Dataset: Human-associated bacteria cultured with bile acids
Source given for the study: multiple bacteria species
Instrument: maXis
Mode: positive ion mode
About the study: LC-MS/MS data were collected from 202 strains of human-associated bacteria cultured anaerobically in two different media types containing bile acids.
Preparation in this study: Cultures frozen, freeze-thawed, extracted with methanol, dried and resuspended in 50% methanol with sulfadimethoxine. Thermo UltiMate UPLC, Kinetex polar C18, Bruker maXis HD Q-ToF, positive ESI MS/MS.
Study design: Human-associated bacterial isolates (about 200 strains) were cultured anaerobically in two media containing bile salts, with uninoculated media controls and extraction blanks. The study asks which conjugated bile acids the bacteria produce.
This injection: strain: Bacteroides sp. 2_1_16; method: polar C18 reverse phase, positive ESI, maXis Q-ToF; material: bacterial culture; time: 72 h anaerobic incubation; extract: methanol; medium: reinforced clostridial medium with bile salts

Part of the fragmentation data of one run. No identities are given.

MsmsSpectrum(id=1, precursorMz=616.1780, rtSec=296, msms=[(415.9689, 5), (431.2830, 7), (453.2596, 5), (540.0109, 14), (557.1625, 37), (558.0128, 6), (558.1602, 6), (572.1609, 10), (614.1904, 17), (616.1745, 100)])

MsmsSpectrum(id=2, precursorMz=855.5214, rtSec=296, msms=[(133.0622, 7), (431.2636, 7), (447.2440, 12), (448.2398, 10), (453.2545, 14), (465.2562, 34), (466.2476, 6), (483.2553, 7), (691.7452, 5), (855.5253, 100)])

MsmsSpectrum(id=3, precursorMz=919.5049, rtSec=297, msms=[(136.0753, 30), (169.1371, 18), (355.2577, 18), (453.2654, 25), (511.2186, 100), (512.2248, 28), (513.2174, 19), (516.2552, 19), (521.2429, 18), (883.5183, 33)])

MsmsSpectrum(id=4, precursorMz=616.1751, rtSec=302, msms=[(477.9965, 9), (498.1503, 7), (540.0036, 22), (555.1616, 11), (557.1696, 37), (558.0298, 7), (558.1643, 26), (572.1381, 8), (614.1847, 7), (616.1760, 100)])

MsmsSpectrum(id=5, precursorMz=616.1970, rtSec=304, msms=[(413.9767, 33), (415.9745, 14), (477.9893, 24), (539.9991, 28), (549.6114, 16), (557.1644, 100), (558.1719, 38), (559.1902, 20), (572.1600, 20), (573.1616, 16)])

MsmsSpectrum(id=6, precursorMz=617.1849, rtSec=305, msms=[(413.9869, 22), (415.9726, 19), (455.9825, 20), (457.9839, 16), (475.9951, 28), (477.9924, 47), (540.0081, 100), (557.1660, 67), (558.0229, 45), (617.1793, 33)])

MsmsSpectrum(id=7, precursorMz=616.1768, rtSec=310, msms=[(393.9681, 5), (498.1538, 4), (540.0083, 6), (555.1682, 7), (557.1635, 58), (558.1669, 21), (559.1748, 5), (572.1545, 9), (614.1779, 5), (616.1777, 100)])

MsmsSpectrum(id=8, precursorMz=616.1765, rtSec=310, msms=[(393.9715, 4), (498.1482, 4), (499.1516, 5), (540.0032, 9), (543.1451, 4), (555.1664, 7), (557.1649, 58), (558.1658, 24), (614.1684, 4), (616.1774, 100)])

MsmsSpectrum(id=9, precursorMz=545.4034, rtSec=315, msms=[(133.0813, 7), (168.9411, 9), (188.0692, 9), (333.0813, 9), (347.1201, 7), (360.9417, 7), (413.9320, 8), (440.9965, 8), (489.8097, 7), (545.4000, 100)])

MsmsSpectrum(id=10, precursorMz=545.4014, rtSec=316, msms=[(90.9782, 5), (128.9536, 5), (132.9887, 6), (166.1092, 6), (270.9227, 6), (296.1072, 5), (320.9023, 5), (402.8110, 5), (408.8512, 8), (545.3994, 100)])

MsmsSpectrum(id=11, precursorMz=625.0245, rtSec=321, msms=[(477.9880, 6), (540.0066, 14), (558.0195, 5), (622.0283, 100), (623.0326, 19)])

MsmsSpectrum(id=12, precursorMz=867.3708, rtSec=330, msms=[(453.1670, 100), (454.1734, 18), (455.1660, 13)])

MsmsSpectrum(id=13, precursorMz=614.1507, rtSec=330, msms=[(437.1880, 11), (498.1522, 5), (555.1688, 10), (556.1806, 4), (557.1652, 100), (558.1674, 39), (572.1561, 8), (573.1548, 7)])

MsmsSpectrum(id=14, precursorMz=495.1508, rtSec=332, msms=[(81.0698, 8), (83.0622, 24), (112.9897, 6), (124.9929, 6), (142.9962, 9), (209.0456, 7), (245.0720, 6), (389.9573, 7), (437.1919, 100), (438.2018, 22)])

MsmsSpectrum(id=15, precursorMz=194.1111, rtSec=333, msms=[(81.0687, 6), (105.0693, 6), (107.0492, 46), (121.0255, 6), (135.0446, 100), (136.0460, 10), (162.0205, 6), (181.1676, 8)])

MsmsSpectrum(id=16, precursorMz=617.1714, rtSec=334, msms=[(455.9902, 11), (475.9914, 25), (477.9918, 24), (540.0060, 49), (557.1645, 100), (558.0187, 21), (558.1694, 40), (559.1663, 14), (614.1735, 13), (617.1794, 68)])

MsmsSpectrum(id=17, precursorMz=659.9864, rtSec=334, msms=[(200.9705, 6), (249.1607, 7), (437.1920, 18), (557.0997, 9), (557.1611, 29), (558.1730, 32), (616.1769, 100), (617.1801, 46), (617.7482, 7), (618.1791, 20)])

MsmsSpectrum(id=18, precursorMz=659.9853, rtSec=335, msms=[(190.9388, 7), (437.1972, 8), (557.1677, 13), (558.1620, 12), (559.1604, 9), (573.1522, 7), (574.1630, 9), (616.1777, 100), (617.1766, 45), (618.1769, 10)])

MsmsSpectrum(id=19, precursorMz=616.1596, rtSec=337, msms=[(351.9588, 4), (498.1448, 7), (540.0126, 7), (555.1628, 6), (557.1646, 100), (558.1619, 29), (559.1641, 6), (572.1550, 9), (573.1485, 7), (614.1787, 17)])

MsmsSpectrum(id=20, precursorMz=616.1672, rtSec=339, msms=[(498.1548, 11), (499.1536, 7), (528.1594, 5), (540.0048, 7), (555.1584, 5), (557.1636, 100), (558.1666, 54), (559.1617, 13), (572.1505, 16), (614.1747, 21)])

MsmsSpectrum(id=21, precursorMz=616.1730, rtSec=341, msms=[(555.1625, 7), (556.1820, 2), (557.1638, 49), (558.0150, 3), (558.1652, 26), (571.1525, 2), (572.1547, 7), (573.1550, 3), (614.1797, 7), (616.1749, 100)])

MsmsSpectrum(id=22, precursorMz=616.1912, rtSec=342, msms=[(413.9749, 4), (539.9988, 6), (555.1632, 10), (557.1623, 100), (558.0195, 5), (558.1696, 34), (559.1566, 7), (572.1547, 13), (573.1575, 6), (614.1735, 14)])

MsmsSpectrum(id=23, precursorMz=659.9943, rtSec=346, msms=[(126.9517, 4), (142.9446, 5), (482.7933, 6), (500.1485, 5), (557.1674, 23), (558.1719, 15), (616.1761, 100), (617.1787, 25), (618.1726, 14), (619.1887, 5)])

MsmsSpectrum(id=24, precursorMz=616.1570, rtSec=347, msms=[(498.1540, 6), (540.0039, 9), (555.1707, 8), (557.1620, 100), (558.1653, 46), (559.1672, 8), (614.1771, 12)])

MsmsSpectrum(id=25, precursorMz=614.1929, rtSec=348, msms=[(498.1550, 7), (499.1503, 4), (543.1512, 8), (555.1697, 5), (556.1752, 4), (557.1594, 100), (558.1667, 37), (559.1612, 10), (572.1501, 14), (573.1584, 8)])

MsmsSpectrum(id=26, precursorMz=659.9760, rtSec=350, msms=[(299.1026, 6), (443.1412, 6), (556.2064, 6), (556.9410, 5), (557.1573, 41), (558.1691, 14), (572.1808, 6), (616.1779, 100), (617.1859, 69), (619.1844, 7)])

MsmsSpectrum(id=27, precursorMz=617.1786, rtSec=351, msms=[(331.9640, 6), (475.9906, 7), (477.9875, 11), (540.0052, 38), (557.1655, 34), (558.0303, 11), (558.1658, 9), (614.1749, 20), (615.1704, 12), (617.1797, 100)])

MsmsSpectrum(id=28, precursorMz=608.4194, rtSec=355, msms=[(339.2692, 8), (357.2784, 100), (358.2826, 18), (359.2852, 4), (403.2739, 5), (412.2679, 9), (431.2474, 17), (449.2570, 14), (450.2574, 7), (467.2687, 14)])

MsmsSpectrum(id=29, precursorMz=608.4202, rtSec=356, msms=[(261.1840, 5), (339.2679, 5), (357.2785, 100), (358.2830, 27), (412.2740, 5), (431.2470, 10), (449.2580, 22), (467.2704, 9), (468.2762, 5), (608.4148, 5)])

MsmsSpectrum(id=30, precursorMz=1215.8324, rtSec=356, msms=[(431.2574, 7), (437.2621, 16), (823.5397, 100), (824.5436, 49), (825.5464, 15), (829.5574, 24), (830.5617, 7)])

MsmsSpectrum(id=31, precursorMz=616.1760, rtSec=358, msms=[(357.2787, 4), (475.9917, 3), (477.9899, 2), (498.1455, 4), (555.1731, 5), (557.1640, 48), (558.1681, 14), (559.1695, 4), (614.1762, 6), (616.1776, 100)])

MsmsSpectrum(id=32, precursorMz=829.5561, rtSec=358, msms=[(415.2787, 6), (435.2517, 4), (437.1938, 13), (437.2651, 100), (438.2686, 35), (439.2803, 6), (825.5724, 4), (829.5524, 7)])

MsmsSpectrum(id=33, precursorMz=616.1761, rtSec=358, msms=[(498.1521, 2), (540.0078, 4), (556.1741, 3), (557.1636, 61), (558.1682, 17), (559.1714, 4), (614.1821, 9), (616.1773, 100)])

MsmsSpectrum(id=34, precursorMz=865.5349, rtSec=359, msms=[(80.9483, 28), (357.2688, 5), (416.2953, 4), (437.2603, 24), (473.2401, 100), (474.2416, 34), (475.2397, 49), (476.2397, 5), (573.2540, 5), (829.5663, 5)])

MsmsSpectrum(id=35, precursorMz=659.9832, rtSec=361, msms=[(541.1557, 4), (557.1670, 30), (572.1546, 5), (614.1510, 5), (616.1786, 100), (617.1793, 57), (618.1823, 22), (619.1878, 4)])

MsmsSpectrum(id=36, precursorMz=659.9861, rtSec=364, msms=[(264.9590, 5), (557.1604, 27), (558.1678, 10), (559.1419, 5), (573.1615, 5), (614.1547, 9), (616.1759, 100), (617.1797, 72), (618.1875, 20), (633.1769, 5)])

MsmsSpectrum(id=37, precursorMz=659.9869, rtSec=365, msms=[(158.9665, 7), (520.9551, 5), (557.1647, 27), (558.1638, 17), (615.2114, 7), (616.1768, 100), (617.1820, 87), (618.1799, 17), (619.1815, 18), (634.1794, 8)])

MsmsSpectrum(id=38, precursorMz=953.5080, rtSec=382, msms=[(226.9505, 17), (314.9854, 13), (319.8459, 12), (336.9347, 11), (420.9006, 16), (487.0974, 12), (524.8371, 14), (616.1754, 100), (617.1779, 72), (618.1761, 12)])

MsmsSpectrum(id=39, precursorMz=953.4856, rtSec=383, msms=[(128.9527, 15), (146.0935, 9), (158.9672, 10), (200.9489, 10), (226.9549, 10), (336.9166, 12), (614.1922, 16), (616.1803, 100), (617.1886, 41), (618.1976, 11)])

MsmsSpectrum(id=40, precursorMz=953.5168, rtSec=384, msms=[(200.9589, 17), (226.9499, 20), (404.9141, 15), (410.8580, 10), (472.9077, 12), (615.1854, 19), (616.1813, 100), (617.1810, 52), (618.1897, 19), (664.3784, 12)])

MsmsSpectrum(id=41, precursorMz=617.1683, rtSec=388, msms=[(477.9876, 8), (498.1494, 10), (540.0068, 16), (555.1696, 6), (557.1643, 100), (558.0175, 8), (558.1654, 39), (559.1632, 9), (614.1816, 9), (617.1773, 62)])

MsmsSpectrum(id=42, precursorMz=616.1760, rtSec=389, msms=[(498.1514, 4), (555.1655, 3), (557.1639, 61), (558.1648, 25), (559.1670, 4), (614.1832, 6), (616.1765, 100)])

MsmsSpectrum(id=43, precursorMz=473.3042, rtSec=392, msms=[(185.8877, 10), (200.9239, 9), (200.9542, 43), (218.9456, 10), (306.1701, 9), (309.0449, 15), (312.2868, 9), (415.3112, 24), (416.3068, 19), (473.3069, 100)])

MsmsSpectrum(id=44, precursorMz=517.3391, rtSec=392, msms=[(97.1027, 11), (128.9529, 8), (182.0797, 7), (184.8930, 19), (224.8801, 7), (252.1517, 8), (292.8708, 8), (411.9278, 6), (458.2032, 8), (517.3362, 100)])

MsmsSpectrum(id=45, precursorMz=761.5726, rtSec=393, msms=[(120.0830, 7), (200.9552, 6), (226.9488, 7), (257.1849, 7), (357.2848, 7), (463.2065, 6), (660.1214, 7), (726.1611, 7), (740.5924, 6), (761.5764, 100)])

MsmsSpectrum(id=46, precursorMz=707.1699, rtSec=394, msms=[(84.0627, 17), (117.9987, 28), (549.1926, 15), (592.1133, 14), (601.1129, 23), (608.1995, 14), (616.1381, 17), (660.1387, 32), (678.1494, 62), (707.1679, 100)])

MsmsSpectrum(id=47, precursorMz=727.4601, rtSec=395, msms=[(184.8904, 10), (226.9518, 11), (256.9602, 10), (259.1119, 7), (264.9293, 12), (543.0833, 8), (678.1514, 11), (679.1542, 9), (684.1436, 8), (727.4621, 100)])

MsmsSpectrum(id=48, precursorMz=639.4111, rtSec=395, msms=[(90.9751, 8), (106.9635, 7), (158.9656, 9), (161.0205, 9), (164.9160, 9), (259.1405, 7), (264.2614, 7), (408.2188, 7), (521.1430, 7), (639.4105, 100)])

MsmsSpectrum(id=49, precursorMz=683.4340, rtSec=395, msms=[(216.9236, 11), (521.1393, 35), (522.1409, 18), (592.1814, 11), (594.1686, 23), (626.1693, 9), (638.1623, 23), (656.1572, 36), (657.1466, 11), (683.4363, 100)])

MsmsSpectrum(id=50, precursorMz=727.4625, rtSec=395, msms=[(226.9475, 11), (252.8803, 9), (336.9346, 13), (480.1818, 9), (522.1451, 8), (577.1364, 8), (634.1390, 9), (678.1677, 13), (725.4755, 8), (727.4597, 100)])

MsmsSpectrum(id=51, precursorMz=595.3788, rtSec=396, msms=[(184.8838, 9), (200.9566, 8), (220.0984, 6), (252.8785, 10), (316.1967, 6), (320.8605, 7), (321.1896, 6), (383.2570, 6), (509.2725, 6), (595.3790, 100)])

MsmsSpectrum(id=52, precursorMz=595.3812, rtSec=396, msms=[(128.9525, 4), (155.0659, 8), (184.8873, 17), (200.1047, 5), (200.9508, 9), (252.8697, 6), (343.8928, 4), (412.7977, 4), (593.3307, 5), (595.3839, 100)])

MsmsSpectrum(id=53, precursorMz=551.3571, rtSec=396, msms=[(90.9785, 7), (127.0411, 7), (155.0671, 6), (345.2360, 10), (437.2571, 8), (438.2662, 6), (548.3731, 8), (549.3613, 7), (549.4197, 6), (551.3574, 100)])

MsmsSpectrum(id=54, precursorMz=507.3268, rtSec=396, msms=[(107.0858, 7), (142.0642, 8), (301.1032, 7), (305.3042, 10), (307.1943, 11), (329.1068, 9), (377.1491, 8), (419.2515, 7), (437.2556, 12), (507.3299, 100)])

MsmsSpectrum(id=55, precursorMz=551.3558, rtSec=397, msms=[(82.9449, 10), (296.3158, 9), (297.0424, 7), (327.3220, 7), (345.2345, 8), (346.2301, 7), (426.1725, 7), (439.1785, 11), (484.9503, 11), (551.3585, 100)])

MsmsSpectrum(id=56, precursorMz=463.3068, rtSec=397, msms=[(102.0549, 10), (120.9886, 9), (123.1207, 9), (128.9516, 10), (157.0783, 10), (184.1712, 9), (184.8946, 13), (239.1701, 9), (243.0787, 9), (463.3056, 100)])

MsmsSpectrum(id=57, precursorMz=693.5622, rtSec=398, msms=[(158.9665, 19), (216.9235, 16), (240.9146, 11), (270.9805, 13), (286.8387, 12), (326.3045, 32), (534.5400, 17), (552.5326, 100), (553.5414, 53), (652.9734, 13)])

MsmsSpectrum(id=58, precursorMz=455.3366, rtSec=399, msms=[(95.0908, 10), (158.9611, 8), (184.8864, 9), (202.9051, 9), (252.8785, 14), (317.2080, 11), (381.3365, 9), (413.2668, 9), (453.3647, 8), (455.3343, 100)])

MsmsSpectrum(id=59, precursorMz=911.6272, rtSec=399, msms=[(140.0699, 15), (180.1333, 9), (504.6639, 9), (513.2115, 9), (549.1816, 10), (573.0167, 10), (573.2461, 13), (616.1792, 10), (617.1813, 17), (911.6260, 100)])

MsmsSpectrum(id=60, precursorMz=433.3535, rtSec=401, msms=[(90.9760, 100), (95.0828, 10), (133.1023, 11), (158.9667, 47), (179.0047, 11), (184.8892, 41), (226.9506, 35), (227.1057, 11), (228.9995, 14), (276.1979, 8)])

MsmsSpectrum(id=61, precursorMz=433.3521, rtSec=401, msms=[(90.9087, 8), (90.9766, 100), (158.9627, 30), (184.8907, 21), (186.8929, 8), (210.9293, 8), (226.9487, 19), (282.0632, 8), (297.1378, 8), (309.1690, 11)])

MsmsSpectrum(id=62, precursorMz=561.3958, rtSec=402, msms=[(109.0254, 10), (158.9625, 12), (191.0062, 8), (200.1117, 9), (226.9533, 15), (321.2441, 8), (346.7727, 8), (464.3720, 10), (494.7738, 8), (561.3909, 100)])

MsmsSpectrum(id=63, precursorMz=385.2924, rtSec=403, msms=[(159.1158, 7), (173.0376, 5), (184.0757, 6), (184.8899, 14), (277.1042, 5), (325.1750, 4), (383.2845, 10), (385.2922, 100)])

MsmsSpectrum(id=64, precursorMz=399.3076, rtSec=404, msms=[(88.9964, 10), (95.0843, 9), (125.0553, 8), (135.1031, 13), (163.0784, 8), (222.1131, 12), (264.1821, 12), (330.1597, 8), (360.3183, 9), (399.3095, 100)])

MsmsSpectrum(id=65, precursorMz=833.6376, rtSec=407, msms=[(132.1068, 6), (163.0288, 6), (174.9480, 8), (184.0746, 100), (216.9257, 12), (226.9507, 30), (294.9395, 6), (430.9250, 9), (437.1922, 6), (833.6328, 78)])

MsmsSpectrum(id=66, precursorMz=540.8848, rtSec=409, msms=[(83.0605, 7), (121.0983, 7), (200.9525, 100), (226.8818, 9), (252.8886, 16), (256.2661, 15), (264.2640, 20), (294.8645, 10), (311.3000, 9), (336.9384, 8)])

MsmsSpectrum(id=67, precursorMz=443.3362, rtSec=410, msms=[(80.9458, 4), (165.9907, 7), (174.9528, 5), (216.1402, 6), (262.8576, 6), (325.9659, 9), (327.2194, 7), (370.1852, 7), (441.4366, 6), (443.3352, 100)])

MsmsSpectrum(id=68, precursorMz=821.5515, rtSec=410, msms=[(86.0959, 12), (90.9760, 12), (121.0269, 9), (184.0780, 29), (216.9298, 13), (310.9348, 9), (312.9839, 8), (367.1674, 11), (760.0610, 9), (821.5528, 100)])

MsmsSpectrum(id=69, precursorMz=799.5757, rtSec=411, msms=[(184.0731, 46), (226.9534, 15), (320.8627, 20), (337.2517, 12), (355.2620, 100), (356.2739, 26), (388.8606, 14), (678.1493, 24), (710.5311, 13), (728.1179, 24)])

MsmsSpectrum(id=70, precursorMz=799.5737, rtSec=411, msms=[(90.9758, 15), (184.0741, 34), (226.9514, 19), (320.8666, 12), (355.2642, 100), (356.2691, 23), (373.2773, 12), (388.8449, 10), (456.8395, 16), (678.1600, 12)])

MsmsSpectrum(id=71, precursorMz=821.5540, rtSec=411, msms=[(184.0715, 35), (200.9498, 28), (239.9483, 10), (285.0716, 14), (320.8788, 8), (378.9199, 8), (420.1913, 8), (552.1398, 8), (649.2183, 7), (821.5533, 100)])

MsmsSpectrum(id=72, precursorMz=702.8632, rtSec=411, msms=[(158.9644, 26), (226.9528, 100), (294.9359, 7), (362.9271, 21), (539.1531, 10), (576.1235, 12), (593.1633, 11), (601.1371, 15), (678.1519, 15), (700.1524, 7)])

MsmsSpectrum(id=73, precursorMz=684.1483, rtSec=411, msms=[(521.1381, 58), (539.1511, 41), (594.1573, 51), (595.1617, 55), (612.1744, 37), (638.1573, 40), (639.1501, 25), (646.1525, 27), (656.1676, 100), (657.1713, 40)])

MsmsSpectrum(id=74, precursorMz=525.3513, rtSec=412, msms=[(184.8878, 22), (252.8776, 16), (283.2658, 16), (320.8641, 14), (322.8525, 12), (412.1484, 8), (477.2038, 8), (486.0995, 9), (522.5986, 16), (525.3487, 100)])

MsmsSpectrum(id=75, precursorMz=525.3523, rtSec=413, msms=[(120.9889, 13), (184.8931, 23), (252.8757, 20), (295.2726, 13), (323.1513, 17), (522.5897, 15), (522.7550, 12), (523.3224, 27), (523.5834, 13), (525.3563, 100)])

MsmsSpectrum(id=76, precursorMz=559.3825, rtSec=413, msms=[(158.9634, 22), (184.8864, 23), (200.9562, 15), (216.9259, 19), (218.9177, 12), (226.9497, 21), (261.1021, 12), (353.8974, 11), (556.2676, 16), (559.3826, 100)])

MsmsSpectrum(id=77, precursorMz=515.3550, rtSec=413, msms=[(120.0667, 13), (128.9562, 7), (184.8898, 12), (256.2603, 18), (257.2742, 10), (274.2871, 11), (283.2665, 27), (495.5082, 8), (512.5004, 15), (515.3568, 100)])

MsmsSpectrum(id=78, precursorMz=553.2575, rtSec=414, msms=[(81.0696, 3), (184.8907, 3), (200.9512, 6), (216.9198, 4), (245.8481, 3), (419.1827, 11), (437.2655, 4), (550.6336, 13), (551.6335, 6), (553.2577, 100)])

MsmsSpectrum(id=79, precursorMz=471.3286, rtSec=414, msms=[(118.9723, 9), (128.9567, 10), (155.1089, 10), (196.1030, 9), (200.9524, 100), (201.9534, 8), (241.2343, 11), (324.1562, 8), (469.4065, 12), (471.3288, 74)])

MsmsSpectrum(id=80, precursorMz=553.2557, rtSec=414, msms=[(141.1060, 2), (216.9196, 2), (298.3509, 2), (352.6623, 2), (419.1830, 11), (420.1736, 2), (485.1204, 2), (550.6307, 9), (551.6342, 4), (553.2568, 100)])

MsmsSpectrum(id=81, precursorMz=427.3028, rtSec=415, msms=[(90.9768, 100), (142.9534, 9), (158.9609, 82), (184.8888, 17), (226.9490, 22), (301.1434, 9), (379.2553, 12), (381.3033, 9), (425.2818, 14), (427.3044, 82)])

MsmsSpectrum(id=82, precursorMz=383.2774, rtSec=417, msms=[(123.0833, 14), (147.1171, 12), (148.9328, 10), (184.0697, 9), (184.8887, 22), (201.1231, 9), (203.9193, 9), (295.7627, 10), (381.2639, 15), (383.2786, 100)])

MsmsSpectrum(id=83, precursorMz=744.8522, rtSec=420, msms=[(200.9524, 100), (226.9538, 8), (336.8618, 7), (336.9309, 51), (404.9158, 14), (472.9002, 7), (490.3571, 5), (701.1521, 6), (708.4551, 4), (742.9906, 7)])

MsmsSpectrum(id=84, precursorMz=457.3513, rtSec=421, msms=[(184.8900, 6), (231.1019, 5), (252.8751, 13), (267.1239, 5), (282.3034, 5), (313.2428, 5), (321.1423, 5), (414.2917, 4), (455.3343, 7), (457.3478, 100)])

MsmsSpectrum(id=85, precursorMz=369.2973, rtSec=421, msms=[(90.9779, 5), (111.0634, 4), (184.8876, 11), (186.8867, 4), (186.9119, 4), (269.1596, 5), (299.0659, 4), (302.2270, 4), (343.2164, 4), (369.2985, 100)])

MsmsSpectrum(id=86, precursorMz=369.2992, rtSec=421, msms=[(90.9763, 5), (95.0859, 6), (147.1209, 7), (184.8934, 15), (185.8919, 5), (237.1095, 6), (255.1273, 6), (267.9976, 7), (326.3451, 6), (369.2989, 100)])
